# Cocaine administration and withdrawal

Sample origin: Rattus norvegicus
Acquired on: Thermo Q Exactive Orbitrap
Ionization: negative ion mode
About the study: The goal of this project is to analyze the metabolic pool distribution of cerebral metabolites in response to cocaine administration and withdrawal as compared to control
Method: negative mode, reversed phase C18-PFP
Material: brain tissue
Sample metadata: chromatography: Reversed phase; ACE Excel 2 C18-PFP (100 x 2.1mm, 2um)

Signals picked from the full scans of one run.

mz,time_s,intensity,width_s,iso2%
140.1,37,2.3e5,2,-
132.0,37,1.7e5,2,-
238.0,37,1.3e5,2,7
102.1,37,1.2e5,2,-
426.9,37,8.6e4,2,-
289.1,37,8.1e4,2,-
128.1,37,6.1e4,2,-
518.9,37,5.6e4,2,-
476.0,37,5.2e4,2,-
157.0,37,4.4e4,2,-
329.0,37,1.1e5,2,-
469.9,37,9.1e4,1,-
287.0,37,7.8e4,2,-
399.1,37,7.3e4,3,-
308.0,37,7.0e4,3,-
193.1,37,4.6e4,2,-
195.0,38,2.2e6,2,2
390.9,38,2.5e5,2,-
165.0,38,2.2e5,2,-
218.1,38,1.1e5,2,-
565.1,38,4.4e4,2,-
135.1,38,1.5e5,2,-
208.0,39,5.5e4,3,-
124.0,39,5.1e5,3,6
104.0,39,2.2e5,2,-
245.0,39,1.9e5,2,-
236.1,39,7.6e4,2,-
382.9,39,5.2e4,4,-
224.0,39,4.7e4,2,-
320.0,39,4.4e4,2,-
89.0,39,1.5e6,2,-
214.1,39,7.4e5,2,2
88.0,39,3.5e5,2,-
145.0,39,2.7e5,3,-
266.8,39,7.4e4,3,-
313.9,39,6.4e4,2,-
361.0,39,5.6e4,5,-
228.9,39,5.2e4,2,-
291.1,39,5.0e4,2,-
189.0,39,4.8e4,2,-
351.8,39,4.5e4,2,-
201.0,39,4.4e4,4,-
388.8,39,4.2e4,3,-
400.9,40,7.8e4,2,-
284.1,40,6.1e4,2,-
311.0,40,5.7e4,3,-
188.0,40,5.4e4,3,-
435.4,40,4.7e4,3,-
466.7,40,4.1e4,2,-
118.0,40,5.3e5,2,-
298.1,40,3.3e5,2,-
305.1,40,2.8e5,2,-
393.8,40,9.6e4,2,-
268.0,40,9.5e4,2,-
304.1,40,8.0e4,2,-
269.0,40,7.3e4,2,-
275.1,40,7.3e4,2,-
260.9,40,6.9e4,3,-
276.1,40,5.6e4,2,-
252.1,40,4.4e4,4,-
400.1,40,4.4e4,2,-
335.9,40,4.4e4,3,-
262.9,40,4.3e4,3,-
270.0,40,4.2e4,3,-
325.1,41,2.1e5,3,18
332.2,41,1.7e5,2,-
318.0,41,1.0e5,2,-
117.1,41,9.8e4,3,-
331.1,41,5.0e4,2,-
179.0,41,2.0e6,2,10
186.1,41,7.8e5,2,-
366.1,41,4.2e5,2,9
185.1,41,3.4e5,2,-
359.0,41,2.7e5,2,-
119.0,41,1.9e5,2,8
161.0,41,1.9e5,3,-
373.1,41,1.7e5,2,-
101.0,41,1.3e5,3,-
184.1,41,1.1e5,2,-
113.0,41,1.1e5,2,-
404.0,41,9.2e4,2,25
286.0,41,8.1e4,3,-
225.1,41,7.9e4,2,-
232.1,41,6.3e4,2,-
143.1,41,6.2e4,2,-
93.1,41,5.7e4,2,-
435.9,41,5.6e4,3,-
358.3,41,5.1e4,3,-
279.0,41,4.7e4,3,-
149.1,41,4.6e4,3,-
105.0,41,4.3e4,2,-
402.9,41,4.1e4,2,-
365.3,42,1.4e5,2,-
397.0,42,1.0e5,2,-
250.2,42,7.3e4,2,-
222.1,42,5.3e4,2,-
388.0,42,4.9e4,2,-
175.1,42,4.6e4,2,-
344.0,42,2.9e5,2,20
164.1,42,2.2e5,2,-
351.1,42,1.6e5,2,-
87.0,42,1.6e5,2,-
350.5,42,8.1e4,2,-
353.1,42,7.6e4,1,-
155.1,42,5.2e5,1,5
128.1,42,3.8e5,1,-
376.2,42,1.9e5,1,-
308.1,42,1.5e5,1,-
315.1,42,1.0e5,1,-
347.0,42,8.6e4,1,-
173.1,43,3.7e5,2,-
357.1,43,1.0e5,2,-
540.8,43,4.8e4,1,-
543.9,43,4.7e4,1,-
167.0,43,4.8e6,2,1
335.0,43,1.8e6,2,2
670.0,43,6.4e4,2,-
502.0,43,4.4e4,2,-
670.7,43,5.1e4,2,-
676.2,43,4.4e4,1,-
91.0,44,2.5e6,2,-
135.0,44,5.0e5,2,6
773.7,44,7.3e4,1,-
321.9,44,7.2e4,3,-
154.1,44,5.5e5,3,-
509.0,44,4.1e5,3,5
953.9,44,1.1e5,2,12
515.1,44,8.5e4,4,5
438.0,44,6.5e4,2,-
221.1,44,6.4e4,3,-
183.0,44,6.0e4,2,-
323.1,44,5.7e4,3,-
779.6,44,4.8e4,2,-
341.0,45,5.9e5,3,6
683.0,45,2.7e5,2,10
496.1,45,2.4e5,2,7
161.0,45,1.7e5,3,-
612.0,45,1.0e5,2,9
387.0,45,5.4e4,3,-
889.0,45,5.2e4,2,11
599.0,45,5.0e4,2,-
715.0,45,4.4e4,2,-
280.9,45,4.1e4,3,-
786.0,45,7.5e4,2,-
682.4,45,4.8e4,2,-
114.0,46,5.4e5,2,-
375.0,46,9.1e4,2,-
166.0,46,8.0e4,2,-
347.1,46,4.5e4,3,-
316.1,48,4.8e4,3,8
253.1,48,1.3e6,2,3
507.1,48,1.3e5,2,7
408.0,48,5.5e4,2,8
299.1,48,4.1e4,2,6
173.1,49,1.1e5,3,-
427.0,49,8.5e4,2,5
677.1,50,8.0e4,2,15
503.1,50,9.5e5,4,5
549.0,50,4.5e4,3,10
389.1,51,1.8e5,2,3
196.0,52,6.5e4,2,-
197.1,52,4.0e4,2,-
116.0,53,5.4e5,2,1
222.0,53,4.1e4,2,7
179.0,54,2.0e5,2,-
151.0,55,5.3e5,2,1
304.0,55,1.3e5,3,6
817.0,56,5.4e4,2,11
235.1,56,5.2e4,2,-
533.9,56,5.4e4,2,-
665.0,56,4.9e5,2,9
382.1,56,2.7e5,2,3
415.2,58,1.1e5,4,-
196.0,59,1.6e5,2,-
190.0,59,4.9e4,2,4
665.0,61,4.3e5,3,9
283.1,61,7.5e4,2,2
201.1,61,4.9e4,4,-
226.1,62,5.6e4,2,-
305.1,62,5.5e4,2,-
111.0,63,7.3e4,2,-
363.0,63,6.3e4,2,-
181.0,63,1.4e5,3,-
243.1,63,6.0e4,2,-
192.0,64,2.6e5,2,3
151.0,65,5.6e5,2,7
148.0,66,1.9e5,3,12
979.1,66,9.8e4,2,21
976.0,66,6.6e4,2,-
349.2,66,6.1e4,3,5
357.1,67,4.6e4,5,19
755.1,68,1.8e5,2,7
122.0,68,7.1e4,2,-
377.2,68,6.4e4,2,-
827.1,69,9.3e5,5,10
183.0,69,8.2e4,5,-
165.0,69,4.0e4,6,-
299.1,71,4.2e4,2,-
346.1,72,4.4e4,2,-
168.0,75,8.9e4,2,-
963.0,75,4.7e4,2,13
135.0,75,7.6e4,3,-
989.2,78,1.2e6,4,13
223.0,78,1.8e5,2,2
242.1,79,1.3e5,2,-
236.1,83,1.0e5,2,-
130.0,83,6.6e5,2,1
818.3,83,2.7e5,2,5
737.3,83,1.3e5,2,12
344.2,83,4.1e4,2,-
899.4,84,3.7e5,2,-
278.1,84,2.6e5,2,3
557.0,84,1.6e5,2,5
980.4,85,2.4e5,2,4
318.0,85,1.6e5,2,8
438.0,86,6.6e4,1,-
243.0,86,1.4e6,2,2
486.9,86,6.2e5,1,5
111.0,86,4.6e5,2,-
521.9,86,9.6e4,2,10
344.1,86,7.2e4,2,-
587.9,86,6.9e4,1,4
133.1,86,8.5e5,2,-
393.1,86,1.1e5,2,11
377.1,86,5.9e4,2,6
386.1,86,5.0e4,2,9
288.9,86,4.0e4,2,-
130.1,87,9.9e5,2,-
374.1,87,9.6e4,2,-
423.0,87,7.3e4,2,-
179.1,87,5.5e4,2,-
329.1,87,4.3e4,2,-
462.0,87,9.3e4,2,9
553.9,87,4.4e4,2,12
310.0,87,6.0e4,2,10
218.1,88,1.8e6,2,2
437.0,88,5.0e5,2,4
232.1,88,5.1e4,2,6
476.1,88,4.9e4,2,-
257.1,89,7.3e4,2,-
501.2,89,4.3e4,1,-
204.0,89,8.4e4,2,-
384.2,89,6.4e4,2,-
247.1,90,9.2e4,2,6
443.2,91,2.5e5,2,7
314.1,92,8.4e4,2,-
405.1,93,2.3e5,2,4
673.1,94,1.1e5,2,8
267.1,94,2.7e6,2,2
535.0,94,4.5e5,2,6
802.8,94,2.9e5,2,9
275.1,94,1.8e5,2,4
135.0,94,5.4e4,2,-
208.1,95,5.7e4,2,7
429.2,95,1.1e5,2,4
697.0,95,7.3e4,1,9
283.1,96,1.6e5,3,3
380.2,96,1.5e5,2,5
282.1,97,7.6e5,2,-
412.2,97,9.4e4,2,8
170.0,97,8.0e4,2,-
565.1,97,6.8e4,2,-
847.9,97,5.7e4,2,18
203.0,97,8.5e4,2,9
344.0,100,8.6e4,2,8
210.0,101,8.9e4,2,2
274.1,101,8.6e4,2,4
933.5,101,6.6e4,2,13
157.1,101,4.2e4,2,-
176.0,102,4.7e4,4,-
250.1,102,4.4e4,2,-
369.1,103,1.5e5,2,5
314.1,103,5.4e4,2,-
238.1,104,7.9e4,2,-
410.2,105,4.5e4,2,-
416.2,106,1.1e5,2,13
279.1,106,7.0e4,2,-
426.2,107,5.2e4,2,11
267.1,107,4.9e4,2,-
252.1,107,5.1e4,2,-
369.1,109,2.0e5,2,3
585.0,109,6.2e5,2,6
292.1,109,5.6e5,2,2
207.0,109,1.4e5,2,-
607.3,109,4.1e4,2,-
281.1,110,5.1e4,2,-
584.3,110,4.6e4,2,-
233.0,110,4.6e5,2,6
243.1,110,5.4e4,2,-
296.1,111,1.0e5,2,-
364.2,112,7.1e4,2,8
411.1,113,8.2e4,2,9
453.3,114,6.4e4,2,-
220.1,115,4.4e4,1,-
172.1,116,1.0e6,2,1
249.1,116,6.0e4,2,-
218.0,116,4.6e4,2,-
345.1,116,4.3e4,1,-
171.3,116,8.1e4,2,-
188.1,117,1.7e5,2,2
549.1,117,4.5e4,2,-
368.2,117,5.6e4,2,-
369.1,117,5.0e4,3,8
164.1,118,1.3e6,2,1
274.0,118,4.3e5,2,7
434.1,118,7.0e4,2,11
683.1,118,4.4e4,2,-
217.0,118,1.6e5,2,6
222.0,119,1.1e5,2,2
266.0,120,4.4e4,2,10
694.6,121,5.2e4,2,-
345.1,122,9.4e4,2,-
313.1,123,4.7e4,2,-
416.2,123,4.9e4,2,-
173.0,124,1.2e5,2,25
518.2,124,2.4e5,2,6
258.0,124,1.3e5,2,-
235.1,124,8.7e4,2,3
777.1,124,4.1e4,2,17
188.0,127,5.3e5,2,1
144.0,127,7.4e4,2,-
376.8,127,4.7e4,2,-
363.2,127,4.4e4,2,-
326.1,128,2.3e5,2,3
515.0,128,1.2e5,2,5
165.0,128,4.5e4,2,-
653.0,128,4.0e4,2,-
518.2,129,8.9e4,2,-
683.0,129,1.0e5,1,9
356.2,130,2.0e6,2,3
712.9,130,1.2e6,2,9
712.2,130,1.3e5,3,-
752.0,130,5.1e4,2,-
194.1,130,4.7e4,2,-
564.9,130,6.1e5,2,6
564.2,130,2.4e5,2,-
722.0,130,1.9e5,2,-
395.2,130,6.6e4,2,-
208.1,131,3.0e6,2,2
417.1,131,6.7e5,2,6
416.2,131,2.5e5,2,-
573.9,131,2.0e5,2,10
439.3,131,6.4e4,2,6
648.4,131,6.2e4,2,-
561.0,131,5.2e4,1,-
365.1,131,4.5e5,2,3
412.1,131,3.8e5,2,5
549.2,131,8.7e4,2,-
272.1,131,8.5e4,2,-
568.8,131,7.3e4,2,-
569.9,131,5.4e4,2,-
500.3,131,5.4e4,2,11
203.1,132,2.4e6,2,2
544.1,132,2.3e5,2,7
427.2,132,1.2e5,2,-
411.3,132,8.5e4,2,-
569.1,132,4.6e4,3,-
407.0,132,8.2e5,2,6
633.3,132,9.7e4,2,-
429.2,132,8.2e4,2,7
222.1,133,7.3e4,2,-
839.0,133,4.2e4,4,-
241.2,133,5.4e4,2,7
356.1,135,2.9e5,2,6
712.9,135,7.3e4,2,13
249.1,137,2.2e5,2,3
701.6,137,8.4e4,2,-
499.0,137,6.1e4,2,-
176.0,138,1.9e5,2,-
194.1,139,4.6e5,2,2
389.0,139,4.1e4,2,-
122.0,143,4.7e4,2,-
389.1,143,6.6e4,2,12
322.1,146,4.4e4,2,-
224.0,148,7.6e4,2,-
231.0,148,6.1e4,2,-
380.1,151,5.8e4,3,4
202.1,152,6.7e4,4,2
309.1,155,5.8e4,2,7
414.2,157,2.2e5,3,5
389.2,159,4.3e5,2,8
225.2,160,5.9e4,22,-
236.1,162,6.9e4,2,-
424.2,163,5.6e4,6,-
422.1,163,5.1e4,9,-
446.2,164,9.3e4,2,9
800.8,164,5.8e4,1,-
414.1,165,4.8e5,2,4
815.0,165,8.7e4,3,13
828.9,165,6.0e4,2,-
187.0,165,1.2e5,2,7
400.2,166,3.8e5,2,5
800.9,166,8.0e4,2,17
739.0,170,4.3e4,2,-
471.2,174,1.2e5,2,-
419.1,174,1.0e5,2,-
421.1,174,4.4e4,2,-
198.0,175,4.4e6,2,-
200.0,175,1.4e6,2,1
396.9,175,9.4e5,2,-
